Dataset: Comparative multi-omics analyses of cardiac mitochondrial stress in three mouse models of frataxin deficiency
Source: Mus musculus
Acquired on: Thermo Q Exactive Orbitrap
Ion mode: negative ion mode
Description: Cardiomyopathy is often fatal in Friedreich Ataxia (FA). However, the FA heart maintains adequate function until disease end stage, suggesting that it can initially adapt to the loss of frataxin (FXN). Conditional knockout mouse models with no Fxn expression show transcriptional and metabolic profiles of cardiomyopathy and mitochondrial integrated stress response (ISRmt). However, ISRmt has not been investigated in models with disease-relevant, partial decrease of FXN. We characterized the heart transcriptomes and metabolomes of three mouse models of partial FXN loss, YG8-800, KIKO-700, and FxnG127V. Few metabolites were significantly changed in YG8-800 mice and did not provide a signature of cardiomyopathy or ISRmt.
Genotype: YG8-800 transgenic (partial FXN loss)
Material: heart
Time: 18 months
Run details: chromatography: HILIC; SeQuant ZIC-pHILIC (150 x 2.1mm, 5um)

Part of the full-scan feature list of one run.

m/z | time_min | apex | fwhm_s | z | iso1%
172.958 | 8.23 | 2.2e5 | 62 | - | -
114.936 | 8.23 | 9.3e4 | 67 | - | -
89.034 | 8.23 | 7.3e4 | 16 | - | -
263.012 | 8.23 | 7.2e4 | 64 | - | -
292.031 | 8.23 | 4.6e4 | 11 | - | -
434.107 | 8.23 | 4.4e4 | 14 | - | -
89.003 | 8.25 | 1.8e5 | 8 | - | -
201.053 | 8.25 | 1.6e5 | 9 | - | -
140.968 | 8.25 | 9.9e4 | 10 | - | -
203.050 | 8.25 | 6.0e4 | 9 | - | -
264.052 | 8.25 | 5.7e4 | 13 | - | -
217.035 | 8.25 | 5.2e4 | 8 | - | -
232.979 | 8.25 | 4.9e4 | 10 | - | -
223.039 | 8.25 | 3.1e4 | 8 | - | -
346.055 | 8.25 | 2.6e4 | 10 | - | -
340.987 | 8.25 | 2.2e4 | 33 | - | -
194.906 | 8.28 | 3.0e5 | 10 | - | -
134.895 | 8.28 | 1.6e5 | 19 | - | -
168.005 | 8.28 | 1.3e5 | 6 | - | -
225.098 | 8.28 | 6.6e4 | 11 | - | -
136.891 | 8.28 | 4.5e4 | 18 | - | -
194.046 | 8.28 | 4.2e4 | 15 | - | -
210.931 | 8.28 | 3.0e4 | 13 | - | -
223.020 | 8.30 | 2.5e5 | 85 | - | -
89.002 | 8.30 | 1.9e5 | 14 | - | -
208.934 | 8.30 | 7.3e4 | 44 | - | -
117.929 | 8.30 | 5.1e4 | 11 | - | -
195.906 | 8.30 | 4.2e4 | 8 | - | -
258.984 | 8.30 | 3.0e4 | 55 | - | -
137.987 | 8.30 | 2.8e4 | 9 | - | -
198.074 | 8.32 | 1.3e5 | 10 | - | -
258.083 | 8.32 | 4.0e4 | 9 | - | -
172.061 | 8.32 | 3.7e4 | 11 | - | -
313.114 | 8.32 | 3.3e4 | 6 | - | -
161.010 | 8.32 | 3.0e4 | 15 | - | -
174.992 | 8.32 | 2.6e4 | 19 | - | -
109.007 | 8.32 | 2.4e4 | 15 | - | -
178.978 | 8.32 | 2.4e4 | 31 | - | -
340.086 | 8.34 | 2.9e4 | 6 | - | -
174.030 | 8.34 | 2.8e4 | 9 | - | -
181.062 | 8.34 | 2.3e4 | 43 | - | -
222.937 | 8.34 | 2.2e4 | 35 | - | -
422.089 | 8.34 | 2.1e4 | 10 | - | -
201.049 | 8.36 | 5.7e4 | 10 | - | -
168.078 | 8.36 | 3.7e4 | 10 | - | -
202.029 | 8.36 | 3.3e4 | 14 | - | -
169.050 | 8.36 | 2.3e4 | 88 | - | -
196.059 | 8.38 | 6.4e4 | 9 | - | -
190.014 | 8.38 | 6.1e4 | 179 | - | -
198.975 | 8.38 | 2.6e4 | 63 | - | -
280.042 | 8.38 | 2.2e4 | 23 | - | -
199.033 | 8.40 | 5.1e4 | 9 | - | -
141.011 | 8.40 | 3.8e4 | 11 | - | -
203.104 | 8.40 | 3.7e4 | 10 | - | -
364.087 | 8.40 | 3.3e4 | 10 | - | -
256.067 | 8.40 | 3.2e4 | 10 | - | -
144.992 | 8.40 | 2.7e4 | 63 | - | -
282.084 | 8.42 | 1.6e5 | 13 | - | -
159.077 | 8.42 | 6.3e4 | 10 | - | -
97.041 | 8.42 | 2.3e4 | 97 | - | -
119.039 | 8.45 | 3.4e4 | 31 | - | -
181.025 | 8.45 | 2.3e4 | 33 | - | -
222.135 | 8.47 | 2.5e5 | 13 | 1 | 10
121.944 | 8.47 | 4.8e4 | 28 | - | -
271.041 | 8.47 | 3.9e4 | 21 | - | -
149.989 | 8.47 | 3.0e4 | 20 | - | -
228.084 | 8.47 | 2.5e4 | 10 | - | -
213.113 | 8.49 | 5.9e4 | 11 | - | -
217.083 | 8.49 | 4.0e4 | 10 | - | -
146.960 | 8.49 | 3.5e4 | 14 | - | -
187.038 | 8.49 | 3.0e4 | 15 | - | -
254.034 | 8.49 | 2.8e4 | 23 | - | -
76.012 | 8.49 | 2.6e4 | 109 | - | -
254.001 | 8.49 | 2.5e4 | 15 | - | -
119.947 | 8.51 | 1.4e5 | 25 | - | -
235.953 | 8.51 | 1.3e5 | 30 | - | -
101.981 | 8.51 | 4.5e4 | 25 | - | -
307.997 | 8.51 | 3.8e4 | 15 | - | -
259.046 | 8.51 | 3.4e4 | 15 | - | -
355.079 | 8.51 | 2.8e4 | 18 | - | -
203.030 | 8.51 | 2.8e4 | 71 | - | -
450.009 | 8.51 | 2.4e4 | 15 | - | -
225.994 | 8.53 | 5.4e4 | 19 | - | -
214.057 | 8.53 | 4.4e4 | 10 | - | -
211.082 | 8.53 | 4.3e4 | 14 | - | -
162.940 | 8.53 | 3.4e4 | 14 | - | -
390.000 | 8.53 | 2.4e4 | 14 | - | -
238.009 | 8.53 | 2.4e4 | 24 | - | -
322.114 | 8.53 | 2.3e4 | 10 | - | -
123.989 | 8.53 | 2.1e4 | 16 | - | -
204.000 | 8.55 | 1.3e5 | 13 | 1 | 11
273.076 | 8.55 | 9.0e4 | 13 | - | -
236.980 | 8.55 | 7.6e4 | 11 | - | -
209.949 | 8.55 | 6.7e4 | 8 | - | -
147.963 | 8.55 | 5.3e4 | 11 | - | -
206.974 | 8.55 | 4.5e4 | 10 | - | -
237.091 | 8.55 | 4.1e4 | 10 | - | -
231.943 | 8.55 | 2.8e4 | 8 | - | -
290.136 | 8.57 | 7.2e4 | 10 | - | -
368.006 | 8.57 | 4.7e4 | 13 | - | -
274.066 | 8.57 | 3.2e4 | 9 | - | -
219.977 | 8.57 | 3.1e4 | 15 | - | -
125.900 | 8.57 | 2.1e4 | 17 | - | -
189.088 | 8.59 | 1.3e5 | 19 | - | -
213.124 | 8.59 | 8.9e4 | 12 | - | -
286.003 | 8.59 | 7.5e4 | 14 | - | -
243.124 | 8.61 | 5.2e4 | 12 | - | -
263.117 | 8.61 | 3.7e4 | 12 | - | -
273.145 | 8.61 | 2.6e4 | 5 | - | -
213.013 | 8.63 | 2.6e5 | 9 | - | -
210.038 | 8.63 | 1.4e5 | 9 | - | -
185.994 | 8.63 | 3.5e4 | 7 | - | -
292.041 | 8.63 | 3.0e4 | 7 | - | -
204.012 | 8.63 | 2.5e4 | 5 | - | -
169.017 | 8.65 | 2.2e5 | 12 | - | -
390.134 | 8.65 | 2.6e4 | 7 | - | -
146.011 | 8.65 | 2.2e4 | 46 | - | -
92.975 | 8.67 | 2.8e5 | 286 | - | -
283.028 | 8.67 | 2.1e5 | 83 | 1 | 17
141.023 | 8.67 | 4.6e4 | 88 | - | -
280.068 | 8.67 | 3.3e4 | 11 | - | -
109.008 | 8.67 | 2.9e4 | 79 | - | -
177.048 | 8.67 | 2.8e4 | 122 | - | -
195.044 | 8.70 | 1.2e5 | 9 | - | -
89.003 | 8.70 | 6.1e4 | 21 | - | -
325.041 | 8.70 | 3.1e4 | 12 | - | -
149.045 | 8.70 | 2.4e4 | 24 | - | -
234.976 | 8.72 | 2.6e4 | 33 | - | -
303.060 | 8.72 | 2.1e4 | 5 | - | -
152.023 | 8.74 | 8.6e4 | 12 | - | -
112.015 | 8.74 | 6.5e4 | 214 | - | -
208.934 | 8.74 | 6.0e4 | 9 | - | -
108.020 | 8.74 | 2.8e4 | 11 | - | -
210.044 | 8.74 | 2.6e4 | 6 | - | -
155.010 | 8.76 | 2.3e5 | 9 | - | -
320.062 | 8.76 | 5.4e4 | 17 | - | -
283.013 | 8.76 | 5.2e4 | 10 | - | -
302.051 | 8.76 | 4.8e4 | 20 | - | -
130.042 | 8.76 | 3.0e4 | 76 | - | -
253.050 | 8.76 | 2.8e4 | 7 | - | -
158.983 | 8.76 | 2.3e4 | 10 | - | -
177.034 | 8.76 | 2.1e4 | 20 | - | -
131.010 | 8.78 | 2.5e5 | 9 | - | -
226.012 | 8.78 | 2.0e5 | 26 | 1 | 10
225.055 | 8.78 | 1.0e5 | 7 | - | -
347.034 | 8.78 | 5.0e4 | 12 | - | -
278.077 | 8.78 | 4.1e4 | 15 | - | -
154.026 | 8.78 | 3.4e4 | 108 | - | -
171.041 | 8.78 | 2.6e4 | 71 | - | -
193.072 | 8.78 | 2.5e4 | 9 | - | -
243.036 | 8.78 | 2.3e4 | 12 | - | -
112.988 | 8.80 | 1.1e5 | 20 | - | -
265.030 | 8.80 | 9.0e4 | 16 | - | -
187.109 | 8.80 | 8.4e4 | 9 | - | -
362.131 | 8.80 | 4.7e4 | 17 | - | -
253.093 | 8.80 | 4.3e4 | 15 | - | -
323.037 | 8.80 | 3.6e4 | 6 | - | -
384.125 | 8.80 | 3.6e4 | 19 | - | -
219.098 | 8.80 | 2.8e4 | 9 | - | -
125.900 | 8.80 | 2.4e4 | 19 | - | -
180.033 | 8.80 | 2.3e4 | 6 | - | -
302.122 | 8.82 | 2.8e5 | 16 | 1 | 13
127.001 | 8.82 | 2.5e5 | 15 | - | -
183.027 | 8.82 | 1.9e5 | 12 | - | -
187.072 | 8.82 | 1.1e5 | 12 | - | -
271.105 | 8.82 | 6.2e4 | 74 | - | -
154.062 | 8.82 | 5.6e4 | 14 | - | -
139.038 | 8.82 | 4.1e4 | 12 | - | -
624.333 | 8.82 | 3.6e4 | 6 | - | -
344.132 | 8.82 | 3.1e4 | 6 | - | -
461.248 | 8.82 | 2.3e4 | 9 | - | -
126.020 | 8.84 | 2.4e5 | 12 | - | -
196.074 | 8.84 | 2.1e5 | 12 | - | -
169.098 | 8.84 | 1.8e5 | 12 | 1 | 12
381.224 | 8.84 | 1.8e5 | 9 | 1 | 19
223.093 | 8.84 | 7.9e4 | 12 | - | -
198.072 | 8.84 | 7.4e4 | 10 | - | -
542.329 | 8.84 | 7.3e4 | 7 | 1 | 25
300.143 | 8.84 | 6.4e4 | 14 | - | -
379.245 | 8.84 | 5.7e4 | 9 | - | -
540.350 | 8.84 | 5.4e4 | 7 | - | -
99.045 | 8.84 | 4.6e4 | 21 | - | -
217.119 | 8.84 | 4.3e4 | 9 | - | -
204.124 | 8.84 | 4.2e4 | 11 | - | -
187.010 | 8.84 | 3.7e4 | 19 | - | -
544.308 | 8.84 | 2.9e4 | 5 | - | -
463.228 | 8.84 | 2.8e4 | 9 | - | -
272.125 | 8.84 | 2.5e4 | 7 | - | -
437.074 | 8.84 | 2.4e4 | 15 | - | -
145.062 | 8.84 | 2.4e4 | 25 | - | -
256.086 | 8.84 | 2.1e4 | 12 | - | -
341.171 | 8.86 | 5.3e4 | 12 | - | -
177.032 | 8.86 | 2.7e4 | 50 | - | -
222.098 | 8.86 | 2.4e4 | 6 | - | -
177.019 | 8.86 | 2.3e4 | 52 | - | -
201.088 | 8.88 | 1.4e5 | 10 | - | -
118.051 | 8.88 | 8.1e4 | 15 | - | -
182.013 | 8.88 | 7.0e4 | 10 | - | -
184.061 | 8.88 | 4.7e4 | 14 | - | -
345.094 | 8.88 | 4.0e4 | 10 | - | -
119.030 | 8.88 | 3.4e4 | 33 | - | -
154.037 | 8.88 | 3.0e4 | 44 | - | -
173.057 | 8.88 | 2.7e4 | 23 | - | -
100.040 | 8.88 | 2.3e4 | 103 | - | -
156.991 | 8.90 | 2.1e5 | 409 | - | -
94.980 | 8.90 | 1.3e5 | 11 | - | -
130.014 | 8.90 | 8.0e4 | 74 | - | -
208.119 | 8.90 | 7.7e4 | 7 | - | -
133.052 | 8.90 | 7.3e4 | 176 | - | -
281.108 | 8.90 | 6.2e4 | 6 | - | -
171.077 | 8.90 | 2.9e4 | 22 | - | -
272.097 | 8.90 | 2.7e4 | 92 | - | -
293.176 | 8.90 | 2.7e4 | 61 | - | -
236.077 | 8.90 | 2.5e4 | 12 | - | -
127.999 | 8.90 | 2.4e4 | 15 | - | -
238.093 | 8.90 | 2.2e4 | 7 | - | -
238.108 | 8.90 | 2.2e4 | 19 | - | -
343.187 | 8.92 | 1.5e5 | 5 | - | -
198.090 | 8.92 | 8.6e4 | 6 | - | -
179.056 | 8.92 | 8.0e4 | 11 | - | -
89.027 | 8.92 | 7.5e4 | 32 | - | -
206.030 | 8.92 | 4.5e4 | 19 | - | -
423.175 | 8.92 | 3.9e4 | 7 | - | -
228.085 | 8.92 | 3.3e4 | 14 | - | -
155.082 | 8.92 | 2.2e4 | 10 | - | -
160.025 | 8.92 | 2.2e4 | 24 | - | -
237.098 | 8.94 | 1.4e5 | 11 | - | -
215.033 | 8.96 | 1.3e5 | 14 | - | -
141.011 | 8.96 | 4.1e4 | 58 | - | -
242.052 | 8.96 | 3.9e4 | 11 | - | -
101.981 | 8.96 | 2.2e4 | 14 | - | -
246.057 | 8.98 | 6.7e4 | 47 | - | -
260.096 | 8.98 | 5.1e4 | 10 | - | -
265.044 | 8.98 | 4.6e4 | 8 | - | -
217.030 | 8.98 | 3.8e4 | 15 | - | -
213.053 | 8.98 | 3.7e4 | 11 | - | -
375.104 | 8.98 | 3.2e4 | 10 | - | -
391.154 | 8.98 | 2.7e4 | 8 | - | -
327.130 | 8.98 | 2.4e4 | 14 | - | -
229.997 | 8.98 | 2.3e4 | 39 | - | -
383.122 | 8.98 | 2.2e4 | 5 | - | -
209.024 | 8.98 | 2.2e4 | 11 | - | -
366.054 | 8.98 | 2.2e4 | 5 | - | -
262.069 | 9.01 | 2.2e5 | 11 | 1 | 10
344.072 | 9.01 | 6.9e4 | 10 | - | -
236.992 | 9.01 | 4.9e4 | 26 | - | -
272.054 | 9.01 | 4.1e4 | 11 | - | -
238.025 | 9.01 | 4.0e4 | 9 | - | -
285.026 | 9.01 | 3.0e4 | 47 | - | -
284.051 | 9.01 | 2.9e4 | 6 | - | -
273.076 | 9.01 | 2.3e4 | 13 | - | -
178.978 | 9.01 | 2.2e4 | 42 | - | -
217.003 | 9.03 | 2.3e5 | 182 | - | -
201.113 | 9.03 | 2.2e5 | 10 | 1 | 12
138.023 | 9.03 | 5.7e4 | 14 | - | -
447.034 | 9.03 | 5.7e4 | 43 | - | -
174.992 | 9.03 | 2.9e4 | 41 | - | -
121.944 | 9.03 | 2.5e4 | 9 | - | -
415.220 | 9.03 | 2.3e4 | 21 | - | -
365.031 | 9.05 | 1.1e5 | 45 | 1 | 21
119.947 | 9.05 | 5.6e4 | 41 | - | -
176.981 | 9.05 | 4.1e4 | 48 | - | -
141.021 | 9.05 | 3.5e4 | 16 | - | -
284.030 | 9.05 | 3.4e4 | 27 | - | -
529.037 | 9.05 | 2.4e4 | 10 | - | -
258.984 | 9.05 | 2.2e4 | 38 | - | -
126.905 | 9.07 | 2.1e5 | 14 | - | -
118.969 | 9.07 | 7.1e4 | 67 | - | -
261.066 | 9.07 | 2.2e4 | 8 | - | -
305.023 | 9.09 | 1.0e5 | 48 | - | -
381.008 | 9.09 | 2.3e4 | 22 | - | -
463.011 | 9.09 | 2.1e4 | 17 | - | -
159.077 | 9.11 | 9.6e4 | 10 | - | -
149.989 | 9.11 | 2.8e4 | 49 | - | -
124.985 | 9.11 | 2.4e4 | 10 | - | -
109.001 | 9.11 | 2.2e4 | 44 | - | -
234.976 | 9.11 | 2.2e4 | 48 | - | -
137.036 | 9.14 | 2.7e5 | 18 | 1 | 7
226.036 | 9.16 | 5.8e4 | 13 | - | -
124.999 | 9.16 | 5.6e4 | 7 | - | -
253.055 | 9.16 | 5.0e4 | 12 | - | -
124.987 | 9.16 | 5.0e4 | 12 | - | -
119.039 | 9.16 | 3.6e4 | 53 | - | -
146.973 | 9.16 | 2.5e4 | 8 | - | -
336.079 | 9.16 | 2.4e4 | 9 | - | -
273.025 | 9.16 | 2.2e4 | 12 | - | -
250.081 | 9.18 | 2.5e5 | 10 | 1 | 8
209.969 | 9.18 | 2.1e5 | 12 | - | -
298.956 | 9.18 | 1.8e5 | 10 | - | -
317.018 | 9.18 | 1.4e5 | 9 | - | -
332.084 | 9.18 | 6.3e4 | 10 | - | -
182.950 | 9.18 | 5.7e4 | 10 | - | -
316.058 | 9.18 | 4.7e4 | 8 | - | -
288.997 | 9.18 | 4.1e4 | 10 | - | -
376.934 | 9.18 | 3.7e4 | 10 | - | -
310.089 | 9.18 | 2.9e4 | 10 | - | -
392.092 | 9.18 | 2.1e4 | 9 | - | -
206.994 | 9.20 | 1.4e5 | 10 | - | -
125.991 | 9.20 | 5.9e4 | 12 | - | -
272.972 | 9.20 | 5.9e4 | 7 | - | -
299.007 | 9.20 | 4.1e4 | 26 | - | -
79.957 | 9.20 | 3.9e4 | 10 | - | -
119.031 | 9.20 | 3.0e4 | 27 | - | -
359.145 | 9.20 | 2.4e4 | 7 | - | -
177.032 | 9.20 | 2.4e4 | 45 | - | -
414.087 | 9.20 | 2.1e4 | 8 | - | -
141.056 | 9.22 | 3.3e4 | 130 | - | -
283.035 | 9.22 | 2.8e4 | 11 | - | -
342.043 | 9.22 | 2.1e4 | 8 | - | -
167.035 | 9.24 | 7.5e4 | 18 | - | -
442.078 | 9.27 | 3.5e4 | 9 | - | -
145.062 | 9.29 | 5.2e4 | 15 | - | -
141.012 | 9.29 | 3.4e4 | 90 | - | -
108.997 | 9.31 | 1.3e5 | 12 | - | -
200.990 | 9.31 | 1.1e5 | 12 | - | -
199.038 | 9.31 | 1.0e5 | 9 | - | -
142.998 | 9.31 | 1.0e5 | 8 | - | -
231.124 | 9.31 | 6.1e4 | 9 | - | -
255.096 | 9.31 | 5.2e4 | 12 | - | -
231.051 | 9.31 | 2.3e4 | 12 | - | -
299.048 | 9.33 | 2.2e4 | 8 | - | -
223.046 | 9.33 | 2.1e4 | 9 | - | -
239.040 | 9.35 | 3.0e5 | 13 | 1 | 6
321.043 | 9.35 | 1.3e5 | 13 | - | -
114.031 | 9.35 | 1.3e5 | 13 | - | -
193.013 | 9.35 | 7.6e4 | 11 | - | -
154.947 | 9.35 | 5.1e4 | 48 | - | -
158.034 | 9.35 | 4.3e4 | 13 | - | -
403.046 | 9.35 | 4.3e4 | 15 | - | -
337.063 | 9.35 | 3.6e4 | 8 | - | -
296.998 | 9.35 | 3.3e4 | 13 | - | -
140.010 | 9.35 | 3.0e4 | 15 | - | -
216.099 | 9.35 | 2.4e4 | 13 | - | -
450.128 | 9.35 | 2.2e4 | 12 | - | -
254.961 | 9.35 | 2.2e4 | 29 | - | -
214.995 | 9.38 | 9.3e4 | 13 | - | -
220.032 | 9.38 | 7.7e4 | 12 | - | -
149.987 | 9.38 | 6.0e4 | 84 | - | -
97.004 | 9.38 | 3.8e4 | 16 | - | -
242.014 | 9.38 | 3.8e4 | 15 | - | -
381.051 | 9.38 | 3.4e4 | 13 | - | -
417.571 | 9.38 | 3.3e4 | 20 | - | -
195.010 | 9.38 | 2.2e4 | 9 | - | -
368.124 | 9.40 | 3.1e4 | 12 | - | -
216.992 | 9.40 | 2.9e4 | 13 | - | -
119.030 | 9.40 | 2.7e4 | 20 | - | -
177.033 | 9.40 | 2.7e4 | 55 | - | -
125.900 | 9.40 | 2.5e4 | 47 | - | -
261.022 | 9.40 | 2.5e4 | 9 | - | -
343.025 | 9.40 | 2.3e4 | 13 | - | -
174.955 | 9.42 | 4.5e4 | 34 | - | -
419.064 | 9.42 | 3.8e4 | 15 | - | -
292.946 | 9.42 | 2.3e4 | 23 | - | -
171.066 | 9.44 | 2.1e5 | 13 | 1 | 11
199.097 | 9.44 | 7.4e4 | 12 | - | -
241.093 | 9.44 | 4.7e4 | 12 | - | -
168.034 | 9.44 | 3.0e4 | 11 | - | -
127.076 | 9.44 | 2.8e4 | 25 | - | -
229.108 | 9.44 | 2.2e4 | 12 | - | -
245.043 | 9.44 | 2.1e4 | 13 | - | -
244.067 | 9.47 | 1.6e5 | 12 | - | -
352.104 | 9.47 | 9.8e4 | 50 | - | -
117.929 | 9.47 | 5.2e4 | 28 | - | -
316.116 | 9.47 | 2.5e4 | 8 | - | -
175.072 | 9.49 | 9.6e4 | 9 | - | -
173.957 | 9.49 | 6.7e4 | 35 | - | -
205.083 | 9.49 | 6.6e4 | 11 | - | -
236.953 | 9.49 | 2.5e4 | 43 | - | -
235.953 | 9.51 | 2.4e5 | 45 | - | -
232.979 | 9.51 | 1.4e5 | 48 | - | -
383.114 | 9.51 | 5.2e4 | 12 | - | -
209.934 | 9.51 | 4.4e4 | 33 | - | -
288.909 | 9.51 | 3.7e4 | 30 | - | -
273.883 | 9.51 | 2.3e4 | 20 | - | -
195.906 | 9.53 | 1.0e5 | 26 | - | -
272.883 | 9.53 | 9.5e4 | 22 | - | -
246.981 | 9.53 | 7.8e4 | 45 | - | -
263.012 | 9.53 | 5.6e4 | 48 | - | -
192.911 | 9.53 | 3.2e4 | 26 | - | -
196.903 | 9.53 | 3.0e4 | 25 | - | -
286.974 | 9.53 | 2.5e4 | 42 | - | -
420.145 | 9.53 | 2.5e4 | 25 | - | -
330.060 | 9.53 | 2.5e4 | 42 | - | -
286.912 | 9.56 | 8.4e4 | 28 | - | -
313.931 | 9.56 | 7.8e4 | 24 | - | -
243.124 | 9.56 | 7.5e4 | 9 | - | -
232.925 | 9.56 | 7.4e4 | 30 | - | -
136.892 | 9.56 | 4.2e4 | 30 | - | -
304.067 | 9.56 | 3.9e4 | 13 | - | -
328.984 | 9.56 | 3.4e4 | 42 | - | -
263.031 | 9.56 | 3.3e4 | 9 | - | -
196.029 | 9.56 | 3.2e4 | 14 | - | -
210.931 | 9.58 | 1.6e5 | 37 | - | -
181.009 | 9.58 | 7.1e4 | 50 | - | -
152.996 | 9.58 | 6.4e4 | 13 | - | -
204.970 | 9.58 | 3.9e4 | 45 | - | -
275.997 | 9.58 | 3.6e4 | 13 | - | -
280.978 | 9.58 | 2.3e4 | 42 | - | -
164.039 | 9.60 | 1.1e5 | 11 | - | -
345.015 | 9.60 | 4.2e4 | 42 | - | -
